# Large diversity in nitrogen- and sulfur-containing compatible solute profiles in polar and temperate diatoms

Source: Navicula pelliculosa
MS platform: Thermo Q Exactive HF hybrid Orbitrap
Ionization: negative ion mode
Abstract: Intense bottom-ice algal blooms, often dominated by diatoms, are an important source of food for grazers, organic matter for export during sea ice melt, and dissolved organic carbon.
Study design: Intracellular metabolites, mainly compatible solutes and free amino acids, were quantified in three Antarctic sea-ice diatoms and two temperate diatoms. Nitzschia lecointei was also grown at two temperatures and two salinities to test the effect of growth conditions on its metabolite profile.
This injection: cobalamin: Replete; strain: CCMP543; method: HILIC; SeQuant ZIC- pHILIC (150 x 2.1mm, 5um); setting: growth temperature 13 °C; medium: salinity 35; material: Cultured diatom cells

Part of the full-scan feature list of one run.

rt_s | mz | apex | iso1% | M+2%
1061 | 172.062 | 2.8e5 | - | -
1061 | 116.024 | 2.6e5 | - | -
1061 | 161.046 | 2.3e5 | - | -
1061 | 173.083 | 2.2e5 | - | -
1061 | 210.078 | 2.1e5 | - | -
1061 | 184.062 | 2.0e5 | - | -
1061 | 228.089 | 1.9e5 | - | -
1061 | 135.055 | 1.9e5 | - | -
1061 | 110.024 | 1.5e5 | - | -
1062 | 160.062 | 1.5e5 | - | -
1062 | 178.062 | 1.4e5 | - | -
1062 | 91.021 | 1.3e5 | - | -
1064 | 61.027 | 2.9e5 | - | -
1064 | 115.075 | 1.2e5 | - | -
1064 | 101.060 | 8.3e4 | - | -
1064 | 65.997 | 4.5e5 | - | -
1064 | 172.976 | 3.0e5 | - | -
1064 | 117.019 | 1.4e5 | - | -
1065 | 225.089 | 1.8e5 | - | -
1065 | 113.035 | 1.5e5 | - | -
1065 | 134.071 | 1.3e5 | - | -
1065 | 88.003 | 1.1e5 | - | -
1067 | 61.027 | 2.4e5 | - | -
1067 | 69.008 | 1.6e5 | - | -
1068 | 107.043 | 5.0e5 | - | -
1068 | 110.035 | 4.6e5 | - | -
1068 | 121.040 | 3.8e5 | - | -
1068 | 177.078 | 2.9e5 | - | -
1068 | 97.040 | 2.7e5 | - | -
1068 | 166.062 | 2.4e5 | - | -
1068 | 152.046 | 2.0e5 | - | -
1068 | 140.046 | 1.6e5 | - | -
1068 | 96.056 | 1.4e5 | - | -
1068 | 204.089 | 1.4e5 | - | -
1068 | 174.067 | 1.4e5 | - | -
1068 | 138.030 | 1.3e5 | - | -
1068 | 196.062 | 9.2e4 | - | -
1068 | 104.024 | 8.4e4 | - | -
1069 | 133.059 | 1.1e5 | - | -
1070 | 60.980 | 4.8e5 | - | -
1070 | 246.930 | 1.6e5 | - | -
1070 | 183.067 | 1.3e5 | - | -
1070 | 193.073 | 1.0e5 | - | -
1070 | 164.082 | 9.9e4 | - | -
1070 | 188.057 | 9.5e4 | - | -
1071 | 214.081 | 2.1e5 | - | -
1071 | 191.057 | 1.1e5 | - | -
1072 | 60.967 | 5.1e5 | - | -
1072 | 61.017 | 4.5e5 | - | -
1072 | 61.027 | 3.1e5 | - | -
1072 | 89.023 | 1.7e5 | - | -
1072 | 138.019 | 8.2e4 | - | -
1073 | 90.009 | 3.8e5 | - | -
1073 | 60.979 | 2.9e5 | - | -
1073 | 176.932 | 1.5e5 | - | -
1073 | 115.039 | 1.1e5 | - | -
1073 | 95.979 | 8.9e4 | - | -
1074 | 116.024 | 2.5e5 | - | -
1075 | 84.008 | 1.5e5 | - | -
1075 | 171.011 | 1.3e5 | - | -
1075 | 272.924 | 1.2e5 | - | -
1077 | 87.044 | 1.0e5 | - | -
1078 | 61.115 | 5.1e5 | - | -
1079 | 216.089 | 1.5e5 | - | -
1079 | 337.906 | 1.4e5 | - | -
1079 | 201.078 | 1.4e5 | - | -
1079 | 222.914 | 1.1e5 | - | -
1079 | 198.956 | 1.1e5 | - | -
1079 | 199.062 | 1.0e5 | - | -
1079 | 203.093 | 9.9e4 | - | -
1080 | 60.869 | 5.0e5 | - | -
1080 | 210.078 | 1.5e5 | - | -
1081 | 73.028 | 1.0e5 | - | -
1082 | 72.992 | 1.4e5 | - | -
1082 | 135.030 | 1.1e5 | - | -
1083 | 91.021 | 1.4e5 | - | -
1083 | 107.037 | 1.3e5 | - | -
1083 | 133.059 | 1.1e5 | - | -
1083 | 143.107 | 1.1e5 | - | -
1084 | 96.056 | 1.8e5 | - | -
1084 | 193.073 | 1.3e5 | - | -
1084 | 283.637 | 7.4e4 | - | -
1085 | 280.906 | 1.0e5 | - | -
1085 | 192.972 | 9.3e4 | - | -
1087 | 61.017 | 3.2e5 | - | -
1088 | 61.027 | 2.7e5 | - | -
1088 | 67.029 | 2.7e5 | - | -
1088 | 94.029 | 1.6e5 | - | -
1088 | 108.056 | 1.5e5 | - | -
1088 | 61.010 | 1.5e5 | - | -
1089 | 60.957 | 2.9e5 | - | -
1089 | 135.067 | 1.2e5 | - | -
1090 | 66.009 | 6.8e5 | - | -
1090 | 113.035 | 2.2e5 | - | -
1090 | 140.046 | 1.8e5 | - | -
1090 | 179.057 | 1.4e5 | - | -
1090 | 110.024 | 1.3e5 | - | -
1090 | 337.907 | 9.8e4 | - | -
1091 | 110.043 | 1.6e5 | - | -
1091 | 127.050 | 1.0e5 | - | -
1091 | 145.097 | 1.0e5 | - | -
1093 | 61.115 | 5.2e5 | - | -
1093 | 115.039 | 1.6e5 | - | -
1094 | 61.036 | 3.4e5 | - | -
1094 | 214.081 | 2.6e5 | - | -
1094 | 108.039 | 1.4e5 | - | -
1095 | 61.010 | 2.1e5 | - | -
1096 | 201.078 | 1.5e5 | - | -
1096 | 95.979 | 1.1e5 | - | -
1096 | 91.021 | 1.1e5 | - | -
1097 | 148.961 | 3.6e5 | - | -
1097 | 173.046 | 2.2e5 | - | -
1099 | 96.969 | 1.6e5 | - | -
1100 | 178.062 | 1.8e5 | - | -
1100 | 141.001 | 1.6e5 | - | -
1100 | 72.008 | 1.5e5 | - | -
1100 | 112.039 | 1.3e5 | - | -
1100 | 171.012 | 1.2e5 | - | -
1101 | 61.006 | 2.5e5 | - | -
1101 | 134.981 | 2.0e5 | - | -
1101 | 84.008 | 1.6e5 | - | -
1101 | 115.075 | 1.4e5 | - | -
1102 | 60.979 | 2.9e5 | - | -
1103 | 133.984 | 1.8e5 | - | -
1103 | 337.907 | 1.7e5 | - | -
1104 | 90.009 | 5.0e5 | - | -
1104 | 166.054 | 1.7e5 | - | -
1104 | 146.024 | 9.7e4 | - | -
1105 | 73.028 | 1.3e5 | - | -
1106 | 246.930 | 1.3e5 | - | -
1107 | 71.013 | 1.3e5 | - | -
1107 | 164.082 | 1.3e5 | - | -
1107 | 115.003 | 7.8e4 | - | -
1108 | 93.008 | 3.6e5 | - | -
1108 | 99.019 | 3.6e5 | - | -
1108 | 108.019 | 3.3e5 | - | -
1108 | 214.080 | 2.7e5 | - | -
1108 | 98.035 | 2.0e5 | - | -
1108 | 89.013 | 1.8e5 | - | -
1108 | 199.062 | 1.4e5 | - | -
1108 | 210.078 | 1.4e5 | - | -
1108 | 183.067 | 1.3e5 | - | -
1108 | 94.992 | 1.1e5 | - | -
1109 | 134.035 | 6.9e5 | - | -
1109 | 107.024 | 6.5e5 | - | -
1109 | 65.997 | 5.2e5 | - | -
1109 | 95.024 | 4.7e5 | - | -
1109 | 82.040 | 4.6e5 | - | -
1109 | 124.051 | 4.5e5 | - | -
1109 | 111.055 | 4.1e5 | - | -
1109 | 61.027 | 3.2e5 | - | -
1109 | 111.019 | 3.1e5 | - | -
1109 | 137.035 | 2.8e5 | - | -
1109 | 69.008 | 2.7e5 | - | -
1109 | 202.073 | 2.6e5 | - | -
1109 | 76.003 | 2.1e5 | - | -
1109 | 67.029 | 2.1e5 | - | -
1109 | 100.039 | 1.9e5 | - | -
1109 | 134.071 | 1.9e5 | - | -
1109 | 193.073 | 1.9e5 | - | -
1109 | 139.050 | 1.7e5 | - | -
1109 | 184.062 | 1.3e5 | - | -
1109 | 84.019 | 1.3e5 | - | -
1109 | 174.067 | 1.0e5 | - | -
1110 | 133.051 | 5.3e5 | - | -
1110 | 110.035 | 4.6e5 | - | -
1110 | 135.055 | 2.2e5 | - | -
1110 | 164.046 | 2.1e5 | - | -
1110 | 200.094 | 1.7e5 | - | -
1110 | 94.004 | 1.6e5 | - | -
1110 | 72.992 | 1.2e5 | - | -
1110 | 133.059 | 1.4e5 | - | -
1110 | 100.003 | 1.2e5 | - | -
1110 | 174.078 | 9.5e4 | - | -
1112 | 118.941 | 1.3e5 | - | -
1113 | 213.074 | 2.1e5 | - | -
1113 | 227.421 | 2.0e5 | - | -
1113 | 101.035 | 9.7e4 | - | -
1114 | 171.012 | 1.7e5 | - | -
1114 | 161.083 | 1.4e5 | - | -
1114 | 61.010 | 1.3e5 | - | -
1114 | 166.054 | 1.2e5 | - | -
1114 | 98.955 | 1.0e5 | - | -
1116 | 66.009 | 6.8e5 | - | -
1116 | 123.019 | 2.0e5 | - | -
1116 | 110.043 | 1.8e5 | - | -
1116 | 150.030 | 1.7e5 | - | -
1116 | 228.089 | 1.7e5 | - | -
1116 | 123.869 | 9.2e4 | - | -
1117 | 171.067 | 5.5e5 | - | -
1117 | 157.051 | 5.0e5 | - | -
1117 | 159.067 | 4.6e5 | - | -
1117 | 187.062 | 3.0e5 | - | -
1117 | 198.078 | 2.4e5 | - | -
1117 | 94.029 | 1.8e5 | - | -
1117 | 61.011 | 1.7e5 | - | -
1117 | 191.057 | 1.7e5 | - | -
1117 | 71.013 | 1.4e5 | - | -
1117 | 174.067 | 1.4e5 | - | -
1117 | 112.998 | 1.0e5 | - | -
